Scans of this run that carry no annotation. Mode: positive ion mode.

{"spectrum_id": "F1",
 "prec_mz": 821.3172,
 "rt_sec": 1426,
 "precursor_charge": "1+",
 "moz": [86.0599,87.0632,89.8674,161.1078,184.0731,185.0767,189.8904,196.9088,279.8169,700.9093],
 "i": [314,93,52,49,1000,134,52,50,48,52]}

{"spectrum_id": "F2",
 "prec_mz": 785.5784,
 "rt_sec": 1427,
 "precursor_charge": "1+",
 "moz": [86.0962,124.9995,184.0732,185.0765,186.0777],
 "i": [51,31,1000,347,238]}

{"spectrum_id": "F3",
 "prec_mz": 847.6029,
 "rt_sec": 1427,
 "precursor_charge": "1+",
 "moz": [86.0965,114.0904,184.0727,237.2379,405.9522,511.4073,570.5474],
 "i": [53,50,145,51,51,55,1000]}

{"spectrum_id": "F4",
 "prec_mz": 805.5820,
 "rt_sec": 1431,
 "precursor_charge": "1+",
 "moz": [86.0962,124.9996,146.9814,184.0730,600.5099,622.4903,746.4813],
 "i": [98,31,120,1000,31,131,34]}

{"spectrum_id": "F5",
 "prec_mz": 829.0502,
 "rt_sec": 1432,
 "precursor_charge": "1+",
 "moz": [86.0960,146.9811,184.0733,624.5049,645.4838,646.3655,646.4871,769.4804,770.4778],
 "i": [223,523,40,124,236,55,1000,33,172]}

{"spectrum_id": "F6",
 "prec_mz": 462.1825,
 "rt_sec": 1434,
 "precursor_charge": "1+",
 "moz": [73.0469,91.0574,149.0447,167.0552,221.0842,239.0946,299.0613,341.0175,359.0280,429.0871],
 "i": [408,225,625,433,807,688,317,461,1000,221]}

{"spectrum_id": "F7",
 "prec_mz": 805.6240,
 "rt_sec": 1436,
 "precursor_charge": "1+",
 "moz": [86.0963,146.9815,184.0730,600.5061,621.4841,622.4879,746.4795],
 "i": [107,182,1000,54,32,227,58]}

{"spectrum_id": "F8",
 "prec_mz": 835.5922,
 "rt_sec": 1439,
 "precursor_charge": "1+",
 "moz": [86.0961,124.9995,184.0732,185.0764,186.0777],
 "i": [52,31,1000,302,196]}

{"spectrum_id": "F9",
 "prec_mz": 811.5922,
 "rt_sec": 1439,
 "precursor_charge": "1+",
 "moz": [86.0962,184.0731,185.0765,186.0777],
 "i": [51,1000,324,225]}

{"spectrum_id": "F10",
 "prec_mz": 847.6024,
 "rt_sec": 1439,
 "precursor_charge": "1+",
 "moz": [81.8767,123.1159,184.0726,570.5468,801.7705],
 "i": [75,58,196,1000,61]}

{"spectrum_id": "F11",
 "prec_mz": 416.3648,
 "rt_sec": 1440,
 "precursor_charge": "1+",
 "moz": [119.0851,120.0884,150.0670,151.0749,152.0801,164.0831,177.0911,178.0941,191.1060,416.3643],
 "i": [892,448,258,1000,102,44,82,46,290,462]}

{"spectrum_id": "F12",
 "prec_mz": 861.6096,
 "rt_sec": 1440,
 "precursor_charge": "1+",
 "moz": [86.0964,184.0732,185.0763,186.0779,601.5217],
 "i": [62,1000,257,138,83]}

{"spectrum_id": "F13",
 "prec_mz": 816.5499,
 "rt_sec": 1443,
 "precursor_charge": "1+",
 "moz": [86.0964,146.9817,184.0731,327.2894,487.2230,611.5075,633.4850,757.4813,816.5515],
 "i": [234,487,1000,57,54,80,885,232,126]}

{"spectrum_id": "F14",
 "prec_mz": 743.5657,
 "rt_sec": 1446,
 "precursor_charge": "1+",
 "moz": [86.0963,184.0731,185.0764,571.5501],
 "i": [37,1000,156,194]}

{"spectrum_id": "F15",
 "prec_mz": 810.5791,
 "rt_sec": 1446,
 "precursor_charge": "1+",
 "moz": [86.0962,184.0731,185.0764,186.0776],
 "i": [45,1000,215,104]}

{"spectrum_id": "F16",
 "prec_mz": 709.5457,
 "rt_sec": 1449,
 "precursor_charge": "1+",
 "moz": [86.0961,184.0731,185.0764,186.0777,187.0806],
 "i": [38,1000,383,318,45]}

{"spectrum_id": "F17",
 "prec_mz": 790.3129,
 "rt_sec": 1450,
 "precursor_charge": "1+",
 "moz": [83.0855,86.0964,97.1011,184.0731,268.2998,294.2793,490.0456,534.0350,772.2991],
 "i": [37,42,40,1000,114,39,232,88,35]}

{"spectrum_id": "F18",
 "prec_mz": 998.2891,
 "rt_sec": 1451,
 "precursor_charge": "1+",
 "moz": [149.0441,223.0632,225.0421,281.0509,285.0092,299.0612,341.0173,355.0692,359.0280,429.0883],
 "i": [108,107,124,109,343,336,120,1000,545,202]}

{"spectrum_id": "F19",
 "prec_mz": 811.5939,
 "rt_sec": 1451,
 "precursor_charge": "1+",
 "moz": [86.0962,124.9993,184.0730,185.0765,186.0776],
 "i": [61,34,1000,290,214]}

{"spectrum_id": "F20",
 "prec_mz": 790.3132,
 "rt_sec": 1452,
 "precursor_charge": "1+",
 "moz": [86.0962,97.1009,184.0731,185.0765,268.3004,269.3034,490.0473,491.0501,534.0369,535.0404],
 "i": [38,30,1000,129,42,58,128,85,41,37]}

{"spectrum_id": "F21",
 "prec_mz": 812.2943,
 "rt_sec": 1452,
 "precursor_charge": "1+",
 "moz": [85.0458,86.0963,146.9818,184.0730,185.0761,186.0776,241.9065,629.4949,753.4799,812.2943],
 "i": [48,83,110,1000,130,115,47,79,116,377]}

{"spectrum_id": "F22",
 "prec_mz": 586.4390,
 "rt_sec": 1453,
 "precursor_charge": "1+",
 "moz": [418.2505,419.2534,474.3130,475.3162,530.3752,531.3790],
 "i": [71,138,288,1000,65,554]}

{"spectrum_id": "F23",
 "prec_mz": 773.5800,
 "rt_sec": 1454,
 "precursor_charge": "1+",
 "moz": [86.0962,184.0731,185.0763,186.0775],
 "i": [39,1000,327,258]}

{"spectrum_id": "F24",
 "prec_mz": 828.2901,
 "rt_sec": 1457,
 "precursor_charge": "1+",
 "moz": [86.0960,124.0363,146.9812,184.0726,556.0170,557.0237,586.0271,623.5002,645.4841,769.4783],
 "i": [206,183,418,477,169,144,83,108,1000,193]}

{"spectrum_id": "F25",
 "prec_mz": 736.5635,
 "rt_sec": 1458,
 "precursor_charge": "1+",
 "moz": [86.0962,184.0732,185.0765,186.0777,187.0808],
 "i": [51,1000,433,484,110]}

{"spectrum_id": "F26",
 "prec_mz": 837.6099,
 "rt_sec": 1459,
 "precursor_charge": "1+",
 "moz": [86.0960,184.0731,185.0766,186.0778,187.0806,442.1113],
 "i": [63,1000,286,189,38,31]}

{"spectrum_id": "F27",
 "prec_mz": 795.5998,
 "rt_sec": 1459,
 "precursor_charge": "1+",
 "moz": [86.0962,124.9997,184.0731,185.0765,186.0776,196.0732],
 "i": [63,31,1000,220,109,82]}

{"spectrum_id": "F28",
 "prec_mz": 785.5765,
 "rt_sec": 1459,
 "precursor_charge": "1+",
 "moz": [86.0962,184.0734,185.0766,186.0777],
 "i": [51,1000,335,242]}

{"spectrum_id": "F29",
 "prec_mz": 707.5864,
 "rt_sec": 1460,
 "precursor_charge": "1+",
 "moz": [86.0961,184.0731,185.0764,186.0776,187.0807],
 "i": [41,1000,312,286,80]}

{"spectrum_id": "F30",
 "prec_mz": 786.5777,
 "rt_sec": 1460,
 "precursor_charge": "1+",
 "moz": [86.0962,184.0733,185.0765,186.0777,187.0808],
 "i": [70,1000,422,430,91]}

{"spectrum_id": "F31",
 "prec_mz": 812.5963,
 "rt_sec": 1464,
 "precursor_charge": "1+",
 "moz": [86.0962,124.9994,184.0731,185.0764,186.0777,187.0811],
 "i": [81,47,1000,417,404,81]}

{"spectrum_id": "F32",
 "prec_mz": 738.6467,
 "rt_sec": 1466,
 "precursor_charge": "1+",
 "moz": [86.0962,184.0734,185.0765,186.0777],
 "i": [39,1000,260,100]}

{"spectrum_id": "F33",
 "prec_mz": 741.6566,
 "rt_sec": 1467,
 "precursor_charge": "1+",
 "moz": [86.0962,184.0732,185.0765,186.0776,187.0807],
 "i": [46,1000,382,309,37]}

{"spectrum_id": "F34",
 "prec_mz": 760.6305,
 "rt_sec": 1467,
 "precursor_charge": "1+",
 "moz": [86.0963,184.0733,185.0764,186.0775,577.5623,701.5541],
 "i": [59,1000,250,101,117,45]}

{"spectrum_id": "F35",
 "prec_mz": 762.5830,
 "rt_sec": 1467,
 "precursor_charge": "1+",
 "moz": [86.0962,146.9816,184.0732,185.0764,186.0777,187.0804,577.5628,578.5667,579.5713,703.5656],
 "i": [132,63,1000,423,485,102,48,142,465,182]}

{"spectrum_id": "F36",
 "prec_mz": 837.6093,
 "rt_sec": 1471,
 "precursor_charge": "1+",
 "moz": [86.0961,124.9995,184.0732,185.0765,186.0777,577.5227],
 "i": [79,43,1000,319,198,94]}

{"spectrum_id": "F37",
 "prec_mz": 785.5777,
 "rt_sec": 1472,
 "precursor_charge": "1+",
 "moz": [86.0962,184.0734,185.0766,186.0777],
 "i": [50,1000,332,226]}

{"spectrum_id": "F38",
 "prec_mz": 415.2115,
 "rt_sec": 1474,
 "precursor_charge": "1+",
 "moz": [73.0465,91.0569,119.0850,151.0747,177.0907,326.9654,344.9763],
 "i": [468,333,1000,85,31,48,373]}

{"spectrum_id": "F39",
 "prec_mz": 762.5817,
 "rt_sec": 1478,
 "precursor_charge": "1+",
 "moz": [86.0963,184.0732,185.0765,186.0777,187.0808],
 "i": [51,1000,418,470,95]}

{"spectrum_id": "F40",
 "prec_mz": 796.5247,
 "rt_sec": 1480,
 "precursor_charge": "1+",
 "moz": [86.0962,162.9556,184.0732,198.0891,737.4552],
 "i": [129,171,1000,44,63]}

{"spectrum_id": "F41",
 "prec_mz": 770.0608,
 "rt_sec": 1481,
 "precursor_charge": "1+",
 "moz": [86.0960,108.0836,146.9814,184.0728,185.0755,348.1570,478.3270,502.3290,575.5051,597.4844],
 "i": [144,54,116,1000,67,60,80,110,77,64]}

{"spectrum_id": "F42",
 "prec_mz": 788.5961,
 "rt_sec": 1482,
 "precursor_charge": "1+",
 "moz": [86.0962,184.0732,185.0766,186.0777,187.0809,214.0844,503.3334],
 "i": [90,1000,380,373,97,74,37]}

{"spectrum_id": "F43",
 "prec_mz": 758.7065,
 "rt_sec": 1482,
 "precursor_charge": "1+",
 "moz": [71.0731,86.0967,98.9844,104.1072,125.0001,184.0739],
 "i": [99,1000,41,41,352,471]}

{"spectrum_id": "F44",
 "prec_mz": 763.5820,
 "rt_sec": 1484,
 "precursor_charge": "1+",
 "moz": [86.0962,87.0996,124.9996,184.0731,185.0765,186.0777,187.0807,188.0821],
 "i": [73,35,35,1000,572,792,266,83]}

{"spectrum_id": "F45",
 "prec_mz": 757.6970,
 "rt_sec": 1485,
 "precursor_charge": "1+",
 "moz": [86.0962,184.0731,185.0765],
 "i": [46,1000,146]}

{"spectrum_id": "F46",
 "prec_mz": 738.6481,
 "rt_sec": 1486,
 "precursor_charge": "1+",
 "moz": [86.0961,184.0730,185.0764,186.0774],
 "i": [40,1000,237,101]}

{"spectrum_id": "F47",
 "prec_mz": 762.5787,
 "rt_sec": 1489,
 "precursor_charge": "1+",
 "moz": [86.0962,184.0732,185.0765,186.0776,187.0807],
 "i": [57,1000,414,453,109]}

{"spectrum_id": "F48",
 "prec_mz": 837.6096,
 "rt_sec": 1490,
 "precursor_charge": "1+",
 "moz": [86.0963,117.9020,184.0727,185.0761,186.0771,650.8823,762.9092],
 "i": [52,43,1000,274,206,40,42]}

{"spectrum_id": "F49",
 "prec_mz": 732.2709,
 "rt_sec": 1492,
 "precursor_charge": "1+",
 "moz": [86.0963,184.0732,286.2741,732.2692],
 "i": [31,1000,275,147]}

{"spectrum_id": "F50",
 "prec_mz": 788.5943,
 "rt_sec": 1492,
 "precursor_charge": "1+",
 "moz": [86.0962,184.0733,185.0766,186.0777,187.0810],
 "i": [68,1000,435,439,99]}

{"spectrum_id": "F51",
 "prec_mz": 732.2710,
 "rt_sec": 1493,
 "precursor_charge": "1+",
 "moz": [86.0963,184.0732,185.0764,286.2742,287.2775],
 "i": [34,1000,140,84,141]}

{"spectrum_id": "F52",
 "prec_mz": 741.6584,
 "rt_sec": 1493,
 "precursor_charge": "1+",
 "moz": [86.0963,125.0000,184.0732,185.0766,186.0777,187.0808,313.2738,314.2786,600.5106],
 "i": [41,34,1000,301,218,34,55,43,145]}

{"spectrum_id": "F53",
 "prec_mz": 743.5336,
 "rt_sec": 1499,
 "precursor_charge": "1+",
 "moz": [86.0961,95.0852,184.0730,185.0763,313.2741,314.2769,315.2802,316.2840,600.5102,602.5158],
 "i": [44,43,1000,95,63,106,95,42,62,229]}

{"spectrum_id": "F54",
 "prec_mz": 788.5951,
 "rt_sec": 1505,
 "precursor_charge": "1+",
 "moz": [86.0962,184.0731,185.0765,186.0776,187.0808],
 "i": [67,1000,419,421,108]}

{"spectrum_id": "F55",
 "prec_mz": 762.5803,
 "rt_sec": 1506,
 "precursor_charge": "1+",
 "moz": [86.0962,184.0731,185.0764,186.0776,187.0807],
 "i": [52,1000,392,433,98]}

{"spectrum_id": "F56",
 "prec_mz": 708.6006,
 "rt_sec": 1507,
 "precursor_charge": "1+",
 "moz": [86.0961,184.0732,185.0765,186.0777,187.0807],
 "i": [34,1000,402,328,42]}

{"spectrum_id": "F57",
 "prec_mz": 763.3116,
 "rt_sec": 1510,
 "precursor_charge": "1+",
 "moz": [184.0729,286.2739,287.2771,747.2899],
 "i": [65,643,1000,142]}

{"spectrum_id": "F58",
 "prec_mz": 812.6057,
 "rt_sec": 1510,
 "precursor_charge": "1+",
 "moz": [86.0961,184.0731,185.0764,186.0776],
 "i": [53,1000,276,182]}

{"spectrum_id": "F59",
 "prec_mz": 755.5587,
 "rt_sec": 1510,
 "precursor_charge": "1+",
 "moz": [86.0964,184.0736,185.0767,186.0777],
 "i": [35,1000,249,101]}

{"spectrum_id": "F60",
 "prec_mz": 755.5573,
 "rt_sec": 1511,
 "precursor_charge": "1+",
 "moz": [86.0962,184.0732,185.0764,186.0776,187.0807],
 "i": [55,1000,379,364,91]}

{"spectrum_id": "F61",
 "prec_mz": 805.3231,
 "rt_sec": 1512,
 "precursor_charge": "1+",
 "moz": [86.0964,124.9997,146.9817,184.0733,601.5195,623.5012,747.4931],
 "i": [154,31,368,1000,94,347,71]}

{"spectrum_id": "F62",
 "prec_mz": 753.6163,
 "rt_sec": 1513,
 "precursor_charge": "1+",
 "moz": [86.0964,184.0740,185.0769,186.0780],
 "i": [47,1000,264,112]}

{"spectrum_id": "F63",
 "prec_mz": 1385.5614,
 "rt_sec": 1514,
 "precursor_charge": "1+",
 "moz": [95.1110,219.7501,475.0372,506.2151,1241.1245],
 "i": [400,840,878,1000,775]}

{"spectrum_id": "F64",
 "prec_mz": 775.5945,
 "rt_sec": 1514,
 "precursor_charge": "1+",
 "moz": [86.0963,87.0998,146.9817,147.9850,148.9858,571.5520,572.5551,593.5332,594.5367,718.5294],
 "i": [254,65,1000,72,80,66,275,144,536,186]}

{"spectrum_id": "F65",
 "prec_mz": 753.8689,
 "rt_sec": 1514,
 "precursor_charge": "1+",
 "moz": [86.0967,104.1073,125.0002,184.0737],
 "i": [528,33,167,1000]}

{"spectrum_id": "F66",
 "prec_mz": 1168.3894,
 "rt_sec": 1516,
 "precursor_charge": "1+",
 "moz": [135.9232,146.8994,206.8652,439.3002,507.3185,531.5541,670.6274],
 "i": [588,692,714,1000,856,743,840]}

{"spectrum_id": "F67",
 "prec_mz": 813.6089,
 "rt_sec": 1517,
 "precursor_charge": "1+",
 "moz": [86.0962,184.0732,185.0764,186.0778],
 "i": [61,1000,335,229]}

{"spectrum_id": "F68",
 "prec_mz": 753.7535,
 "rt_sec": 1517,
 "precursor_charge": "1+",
 "moz": [71.0731,86.0966,104.1071,125.0000,184.0734],
 "i": [38,667,36,195,1000]}

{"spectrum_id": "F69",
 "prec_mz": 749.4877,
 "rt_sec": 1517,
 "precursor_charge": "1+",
 "moz": [86.0963,146.9816,184.0731,185.0767,186.0778],
 "i": [46,57,1000,246,157]}

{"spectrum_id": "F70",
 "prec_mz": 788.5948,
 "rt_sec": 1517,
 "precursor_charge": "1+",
 "moz": [86.0962,184.0732,185.0766,186.0777,187.0808],
 "i": [80,1000,396,428,88]}

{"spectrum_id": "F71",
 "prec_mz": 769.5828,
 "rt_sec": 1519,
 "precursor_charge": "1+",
 "moz": [86.0962,184.0733,185.0765,186.0777],
 "i": [56,1000,298,199]}

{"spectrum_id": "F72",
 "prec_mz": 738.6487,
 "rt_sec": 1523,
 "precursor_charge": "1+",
 "moz": [86.0960,146.9815,184.0731,185.0764,186.0776,313.2744,557.5127,599.5063,681.5045],
 "i": [63,34,1000,211,93,90,135,91,77]}

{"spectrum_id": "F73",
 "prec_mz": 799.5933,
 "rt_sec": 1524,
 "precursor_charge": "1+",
 "moz": [86.0962,184.0732,185.0765,186.0776],
 "i": [47,1000,322,233]}

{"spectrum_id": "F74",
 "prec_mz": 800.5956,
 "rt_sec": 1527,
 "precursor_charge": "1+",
 "moz": [86.0961,184.0731,185.0764,186.0775,187.0811],
 "i": [53,1000,183,201,39]}

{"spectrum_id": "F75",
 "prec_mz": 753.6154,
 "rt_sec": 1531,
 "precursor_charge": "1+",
 "moz": [86.0963,184.0734,185.0765,186.0775],
 "i": [33,1000,253,110]}

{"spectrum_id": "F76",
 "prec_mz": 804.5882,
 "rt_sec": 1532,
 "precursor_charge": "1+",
 "moz": [86.0964,146.9816,184.0732,313.2741,489.2361,599.5027,621.4849,745.4764],
 "i": [253,479,919,87,47,118,1000,197]}

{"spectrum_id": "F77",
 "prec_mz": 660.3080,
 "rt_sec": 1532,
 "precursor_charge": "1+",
 "moz": [71.0852,85.1007,314.3048,315.3080,408.0250,549.3130,605.3751],
 "i": [37,36,411,1000,37,40,141]}

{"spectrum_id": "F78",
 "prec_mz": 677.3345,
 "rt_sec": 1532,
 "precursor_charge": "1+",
 "moz": [184.0724,314.3049,315.3081,385.7738,661.3109],
 "i": [165,167,414,39,1000]}

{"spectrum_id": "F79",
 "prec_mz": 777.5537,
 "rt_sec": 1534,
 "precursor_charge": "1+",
 "moz": [86.0963,146.9814,147.9851,184.0729,207.9977,387.2802,572.5537,593.5309,594.5358,718.5289],
 "i": [264,1000,99,342,107,104,255,169,632,246]}

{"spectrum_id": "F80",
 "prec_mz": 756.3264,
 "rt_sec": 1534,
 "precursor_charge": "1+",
 "moz": [86.0960,184.0726,185.0758,186.0770,314.3044,571.5494],
 "i": [37,1000,193,154,73,40]}

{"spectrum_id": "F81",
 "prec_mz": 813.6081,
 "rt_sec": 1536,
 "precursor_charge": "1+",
 "moz": [86.0962,124.9996,184.0733,185.0766,186.0777],
 "i": [50,30,1000,328,225]}

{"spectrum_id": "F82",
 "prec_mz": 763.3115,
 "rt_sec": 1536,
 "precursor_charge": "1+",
 "moz": [184.0731,185.0758,186.0780,187.0809,222.1702,286.2742,286.3092,726.0767,745.0201,746.2869],
 "i": [252,52,90,39,31,1000,52,32,32,82]}

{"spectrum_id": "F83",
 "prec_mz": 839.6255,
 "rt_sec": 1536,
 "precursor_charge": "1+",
 "moz": [86.0961,124.9994,184.0731,185.0764,186.0774,187.0802],
 "i": [81,46,1000,324,205,32]}

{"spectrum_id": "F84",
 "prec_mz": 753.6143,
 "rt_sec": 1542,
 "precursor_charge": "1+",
 "moz": [86.0964,184.0735,185.0766,186.0777],
 "i": [36,1000,259,112]}

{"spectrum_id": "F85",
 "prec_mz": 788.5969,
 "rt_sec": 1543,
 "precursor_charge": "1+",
 "moz": [86.0961,146.9812,184.0731,185.0764,186.0776,187.0808,605.4928,729.4878],
 "i": [77,42,1000,328,304,61,37,37]}

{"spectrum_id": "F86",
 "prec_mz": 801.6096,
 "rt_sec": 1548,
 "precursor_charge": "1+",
 "moz": [86.0961,184.0731,185.0765,186.0779],
 "i": [61,1000,213,126]}

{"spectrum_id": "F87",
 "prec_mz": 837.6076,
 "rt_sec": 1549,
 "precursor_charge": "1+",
 "moz": [86.0962,124.9996,184.0734,185.0766,186.0776],
 "i": [49,31,1000,270,161]}

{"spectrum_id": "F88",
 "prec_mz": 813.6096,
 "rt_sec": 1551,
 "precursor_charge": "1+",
 "moz": [86.0962,184.0734,185.0766,186.0777],
 "i": [49,1000,332,234]}

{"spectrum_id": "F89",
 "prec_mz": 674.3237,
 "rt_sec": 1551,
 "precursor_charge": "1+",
 "moz": [184.0728,314.3050,315.3082],
 "i": [364,459,1000]}

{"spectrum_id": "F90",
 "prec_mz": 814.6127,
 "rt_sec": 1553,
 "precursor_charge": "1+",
 "moz": [86.0961,184.0731,185.0764,186.0777,187.0807],
 "i": [61,1000,377,362,82]}

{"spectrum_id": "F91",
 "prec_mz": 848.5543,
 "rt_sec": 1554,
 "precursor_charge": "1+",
 "moz": [86.0961,162.9552,184.0730,185.0764,186.0780,198.0887,789.4889],
 "i": [106,78,1000,130,58,105,45]}

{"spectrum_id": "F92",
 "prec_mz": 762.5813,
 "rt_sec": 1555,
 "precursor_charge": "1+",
 "moz": [86.0962,184.0730,185.0764,186.0776,187.0807],
 "i": [42,1000,286,233,36]}

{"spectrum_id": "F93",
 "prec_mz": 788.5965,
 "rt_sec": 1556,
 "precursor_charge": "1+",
 "moz": [86.0962,146.9816,184.0731,185.0765,186.0775,187.0804,729.4878],
 "i": [81,39,1000,369,396,71,31]}

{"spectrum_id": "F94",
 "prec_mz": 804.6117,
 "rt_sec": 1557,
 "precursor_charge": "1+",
 "moz": [86.0964,146.9816,184.0731,313.2728,599.4999,621.4841,745.4789],
 "i": [141,219,1000,32,42,463,93]}

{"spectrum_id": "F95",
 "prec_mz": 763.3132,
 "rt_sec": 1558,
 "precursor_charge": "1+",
 "moz": [86.0958,168.8299,184.0725,185.0758,186.0771,187.0804,286.2731,386.2774,601.3624,746.2805],
 "i": [68,46,1000,302,266,64,702,61,49,136]}

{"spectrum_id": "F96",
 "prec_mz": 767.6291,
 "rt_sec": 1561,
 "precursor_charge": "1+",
 "moz": [86.0964,146.9817,184.0732,185.0764,562.5271,584.5090,708.5010],
 "i": [94,115,1000,117,61,59,132]}

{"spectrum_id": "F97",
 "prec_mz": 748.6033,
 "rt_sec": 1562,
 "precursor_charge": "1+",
 "moz": [86.0963,184.0731,185.0764,186.0776,187.0809,385.2746],
 "i": [51,1000,377,382,100,87]}

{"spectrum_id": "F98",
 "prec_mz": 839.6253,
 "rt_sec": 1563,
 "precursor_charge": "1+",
 "moz": [86.0960,124.9997,184.0731,185.0765,186.0776],
 "i": [66,34,1000,317,239]}

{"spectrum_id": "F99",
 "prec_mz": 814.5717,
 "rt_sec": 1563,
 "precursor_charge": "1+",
 "moz": [86.0961,146.9817,184.0732,185.0765,186.0779,187.0808,631.5109,755.5035,814.5744],
 "i": [101,124,1000,335,308,64,85,90,35]}

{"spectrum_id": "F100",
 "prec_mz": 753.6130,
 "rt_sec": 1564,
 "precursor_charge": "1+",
 "moz": [86.0964,184.0733,185.0765,186.0776,570.5471],
 "i": [38,1000,257,112,40]}

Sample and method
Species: Homo sapiens
MS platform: Orbitrap Eclipse
Preparation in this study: NIST SRM 1950 plasma lipid extract, capillary nanoLC, nanoelectrospray, Orbitrap Eclipse; data-dependent MS/MS acquired in Orbitrap or linear ion trap.
This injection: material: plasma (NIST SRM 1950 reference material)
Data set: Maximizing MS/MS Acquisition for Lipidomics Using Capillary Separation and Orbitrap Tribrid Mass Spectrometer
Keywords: lipidomics, nanoLC, tribrid instrument
